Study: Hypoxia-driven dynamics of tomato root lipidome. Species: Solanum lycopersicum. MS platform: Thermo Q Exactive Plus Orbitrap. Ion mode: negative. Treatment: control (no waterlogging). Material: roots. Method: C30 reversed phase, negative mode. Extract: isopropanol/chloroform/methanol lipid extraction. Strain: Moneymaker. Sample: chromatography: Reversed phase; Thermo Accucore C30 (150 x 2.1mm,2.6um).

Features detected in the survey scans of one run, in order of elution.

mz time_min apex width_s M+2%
765.6258 22.81 2.5e5 10 15
136.8905 22.81 2.3e5 26 -
158.9815 22.81 1.4e5 43 -
115.9237 22.81 1.3e5 61 -
135.8937 22.81 9.9e4 26 -
256.9064 22.81 9.2e4 24 -
236.9300 22.81 6.9e4 22 -
332.8556 22.81 6.3e4 10 -
115.9594 22.83 1.2e5 26 -
144.9282 22.83 6.1e4 35 -
629.1267 22.83 6.1e4 18 -
437.2060 22.86 2.5e5 29 -
810.5560 22.86 8.8e4 8 -
822.6146 22.86 8.7e4 8 -
116.9677 22.86 8.5e4 29 -
115.9406 22.86 8.2e4 22 -
100.9447 22.86 6.3e4 22 -
898.6551 22.89 6.4e5 10 16
664.6263 22.89 1.3e5 10 -
158.9676 22.89 1.2e5 11 -
700.6022 22.89 6.6e4 11 -
843.6367 22.91 1.4e5 11 -
117.9178 22.94 5.6e5 48 -
869.6522 22.94 1.2e5 8 -
127.0388 22.94 9.0e4 21 -
193.9308 22.94 6.0e4 54 -
383.2595 22.97 4.4e5 137 -
881.6517 22.97 3.2e5 8 23
138.0185 22.97 3.2e5 668 -
158.9679 22.97 1.5e5 21 -
728.6426 22.97 1.1e5 8 -
144.9162 22.97 6.5e4 16 -
100.9246 22.99 4.6e5 21 16
223.0457 22.99 7.4e4 261 -
842.6192 22.99 6.3e4 10 -
115.9154 23.02 1.4e5 50 -
115.8786 23.02 1.4e5 13 -
330.8573 23.02 8.9e4 13 -
260.8993 23.02 6.8e4 11 -
172.0971 23.02 6.6e4 91 -
885.6432 23.02 6.1e4 13 -
200.8583 23.05 4.6e5 26 -
259.9009 23.05 2.0e5 24 -
336.8559 23.05 1.7e5 13 -
199.8505 23.05 1.4e5 27 -
333.8562 23.05 1.2e5 13 -
334.8549 23.05 1.1e5 26 -
112.9977 23.05 9.5e4 34 -
274.8961 23.05 9.3e4 10 -
338.8578 23.05 8.3e4 16 -
113.0229 23.07 2.9e5 6 -
112.9802 23.07 2.7e5 46 -
248.9604 23.07 1.2e5 35 -
180.9725 23.07 9.8e4 42 -
303.8986 23.07 9.4e4 27 -
128.9583 23.07 9.0e4 91 -
335.8564 23.07 7.5e4 24 -
884.6388 23.10 9.2e4 14 -
257.9085 23.10 7.3e4 37 -
740.6417 23.13 1.5e5 11 -
800.6185 23.13 1.3e5 10 -
808.6291 23.13 6.8e4 11 -
146.9223 23.15 3.5e5 40 -
239.0596 23.15 2.3e5 10 -
165.0400 23.15 1.5e5 10 -
313.0789 23.15 1.3e5 10 -
223.0281 23.15 9.7e4 10 -
101.6336 23.18 1.1e5 10 -
112.9457 23.21 2.2e5 16 -
112.9975 23.21 7.6e4 13 -
231.9315 23.23 3.0e5 212 -
112.9884 23.23 2.4e5 491 -
981.7162 23.23 6.5e4 8 -
299.9193 23.23 6.4e4 48 -
990.7524 23.23 6.3e4 6 -
197.0814 23.23 5.9e4 35 -
112.9805 23.26 2.3e5 46 -
148.9380 23.26 9.8e4 321 -
158.8923 23.26 6.9e4 21 -
112.9446 23.34 1.8e5 8 -
159.0383 23.34 9.3e4 11 -
193.9308 23.34 6.4e4 18 -
159.8929 23.37 1.3e5 82 -
900.7151 23.37 1.0e5 8 -
895.6679 23.37 1.0e5 10 -
113.0231 23.39 3.2e5 18 -
190.8877 23.39 1.5e5 53 -
218.8775 23.39 1.5e5 53 -
115.9159 23.39 1.3e5 14 -
826.6324 23.39 1.3e5 13 -
115.9593 23.39 1.2e5 11 -
116.9238 23.39 1.1e5 16 -
116.9680 23.39 8.2e4 14 -
162.8925 23.42 2.3e5 53 -
156.8939 23.42 1.7e5 51 -
694.6362 23.42 1.5e5 8 -
261.9143 23.42 1.4e5 58 -
585.5258 23.42 1.3e5 10 -
158.9679 23.42 1.3e5 21 -
118.9315 23.42 1.2e5 16 -
